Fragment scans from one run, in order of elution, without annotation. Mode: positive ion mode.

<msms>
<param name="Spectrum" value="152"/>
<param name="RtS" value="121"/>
<m_z>408.0611 414.2500 431.1517 432.1618 433.2403 434.0127 444.1890 459.4334 460.1650 470.4232 472.2561 473.2251 486.3766 487.3945 488.3946 501.9208 507.1667 508.3153 532.3027 533.0003 534.3392 535.3333 536.2564 537.3903 565.7565 592.4172</m_z>
<h>5 8 15 100 21 11 7 4 18 12 12 12 29 16 27 6 6 20 56 5 6 7 12 4 4 5</h>
</msms>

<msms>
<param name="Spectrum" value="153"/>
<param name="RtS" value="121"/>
<m_z>432.1371 433.1827 443.2506 444.2988 445.3650 448.3264 459.4879 460.3253 470.4211 472.3031 473.1674 484.5593 486.4358 487.2945 488.2702 491.0046 504.4197 508.3983 513.2766 531.1685 532.2122 533.1199 535.3333 536.5707 537.6140 548.3452</m_z>
<h>100 24 9 19 6 10 6 20 28 12 7 4 46 6 39 6 6 40 4 10 58 8 5 6 11 5</h>
</msms>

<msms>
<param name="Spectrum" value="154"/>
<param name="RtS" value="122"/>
<m_z>413.8558 431.1960 432.1658 433.1710 434.4897 444.0509 445.0875 448.1438 458.2250 460.4180 461.0836 472.2790 474.3111 486.1960 487.1808 488.3820 489.1836 490.5025 508.4362 514.3980 521.2509 532.2748 533.2961 536.3541</m_z>
<h>10 14 100 26 7 9 4 9 18 7 5 5 9 13 9 10 4 7 4 7 7 42 20 6</h>
</msms>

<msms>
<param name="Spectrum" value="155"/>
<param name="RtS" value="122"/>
<m_z>406.2694 408.2500 432.2572 433.2639 444.2862 445.2099 448.1626 459.2517 460.4669 461.3974 470.2270 471.5855 472.4597 486.2676 488.2651 503.3370 506.4167 508.3504 509.3080 511.2212 514.3895 516.6671 532.2744 536.2604 556.4995 564.3818 571.6667 597.6667</m_z>
<h>10 6 100 16 15 6 17 7 13 8 13 5 7 34 56 6 6 25 18 14 8 6 84 5 7 7 7 8</h>
</msms>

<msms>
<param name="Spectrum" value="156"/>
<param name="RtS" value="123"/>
<m_z>405.7965 431.2951 432.2473 433.1515 444.1941 445.1040 448.1387 458.3138 459.2532 460.3702 470.2676 472.3501 474.4089 485.1681 485.9477 486.4779 487.3418 488.1389 489.0620 502.2503 504.4467 508.1886 509.5455 512.3345 532.3866 533.4521 536.3617 540.0852</m_z>
<h>7 17 100 44 39 6 9 9 8 22 16 26 6 7 26 21 14 32 14 7 7 7 10 19 22 11 12 11</h>
</msms>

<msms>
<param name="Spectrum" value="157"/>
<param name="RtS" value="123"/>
<m_z>432.1965 433.1871 443.3346 444.2820 448.2674 457.1518 459.4250 460.0689 460.5877 470.2526 471.4996 472.2723 486.2064 487.2188 488.2414 504.1768 508.3362 509.1701 514.0934 531.3833 532.2010 533.3777 536.2820 537.5003 542.4167 551.7500 559.3680 578.0842</m_z>
<h>100 28 5 15 16 5 12 17 8 20 6 6 32 7 39 14 46 7 7 7 52 15 4 7 5 5 11 8</h>
</msms>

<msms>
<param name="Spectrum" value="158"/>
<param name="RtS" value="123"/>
<m_z>432.1890 433.2549 442.5000 444.3063 446.0009 448.1942 449.1667 460.2481 470.3123 471.3341 472.2551 486.2206 487.3562 488.2306 489.1910 504.5001 508.5211 510.2157 512.2505 514.1705 524.2604 532.2205 536.4839 564.6667 577.2518 595.4172</m_z>
<h>100 20 7 18 5 12 5 7 11 5 8 28 11 45 16 6 11 4 9 10 6 36 9 6 7 4</h>
</msms>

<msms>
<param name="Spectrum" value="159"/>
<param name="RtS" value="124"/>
<m_z>405.8364 427.1689 431.3454 432.2572 433.0561 444.1763 445.1998 448.5005 460.2587 462.3448 471.0160 472.3118 473.1717 486.2343 487.2398 488.2632 489.3467 502.5833 508.4780 515.3345 527.0839 530.0012 532.2867 535.5864 536.2598 542.0840 558.0000 563.4173</m_z>
<h>11 9 11 100 12 12 14 5 12 10 7 18 5 35 16 20 9 5 12 9 10 9 34 5 13 5 15 9</h>
</msms>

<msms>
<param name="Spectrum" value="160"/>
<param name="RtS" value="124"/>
<m_z>406.3610 408.3346 420.4167 431.2990 432.1937 433.2467 434.5306 436.4200 443.4167 444.2628 448.1059 460.2545 470.2331 471.3009 472.1817 486.2719 489.4339 490.5456 497.1250 508.2449 509.3655 532.2833 533.4160 534.7506 536.4621 537.0000 546.1669 548.5000</m_z>
<h>9 7 5 8 100 30 4 6 4 30 13 35 9 5 16 36 26 5 16 36 27 56 20 6 6 5 16 6</h>
</msms>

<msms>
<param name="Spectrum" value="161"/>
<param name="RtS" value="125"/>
<m_z>427.0834 431.1888 432.2559 433.2602 444.3582 445.4167 448.4026 458.2208 460.2662 469.1672 470.3143 473.5232 481.9167 484.5000 486.2570 487.3969 488.2904 489.5674 490.4645 507.3329 508.2648 531.2704 532.3002 533.4819 537.4540 575.1667 576.0000 587.0833</m_z>
<h>12 8 100 36 19 5 14 5 11 4 12 10 4 8 20 11 28 11 10 10 11 11 56 6 5 7 7 5</h>
</msms>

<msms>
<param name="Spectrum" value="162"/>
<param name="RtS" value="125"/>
<m_z>401.9167 431.1752 432.1622 433.2546 444.0498 446.0954 446.7519 448.3532 454.1677 459.1218 460.2896 470.2669 472.2437 474.1493 486.1546 486.9068 488.3679 489.4005 507.5406 508.2701 509.2505 510.3527 524.9184 527.5004 532.1868 533.1411 536.4564 559.8400</m_z>
<h>4 18 100 28 28 9 8 9 4 6 31 14 30 8 42 18 54 18 5 11 7 20 11 8 45 16 5 9</h>
</msms>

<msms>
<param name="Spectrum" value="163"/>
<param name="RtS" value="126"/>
<m_z>431.0833 432.1674 433.1298 444.4026 446.5847 456.2507 458.2968 459.2147 460.4391 470.2758 471.3335 472.2758 475.0833 486.2399 487.3346 488.2408 489.5486 502.2664 506.5000 508.2820 532.2199 533.2494 534.2629 536.3626 540.4167 552.2772 560.2500 578.2507</m_z>
<h>6 100 29 7 17 8 29 12 15 23 8 19 4 43 5 36 6 11 7 39 48 47 12 8 4 6 5 5</h>
</msms>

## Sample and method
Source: Mus musculus
MS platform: TSQ Altis
Study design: The study examines how microglia shape brain lipid metabolism in Alzheimer's disease, using 5xFAD mice with pharmacological (PLX5622) or genetic (FIRE) microglial depletion, plus human postmortem brain. Shotgun lipidomics compares lipid classes such as BMP, LPC and LPE across these groups.
Treatment: control diet (OpenStandard Diet)
Material: cerebrum (brain)
This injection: chromatography: None (Direct infusion); sample source: Cerebrum
Title: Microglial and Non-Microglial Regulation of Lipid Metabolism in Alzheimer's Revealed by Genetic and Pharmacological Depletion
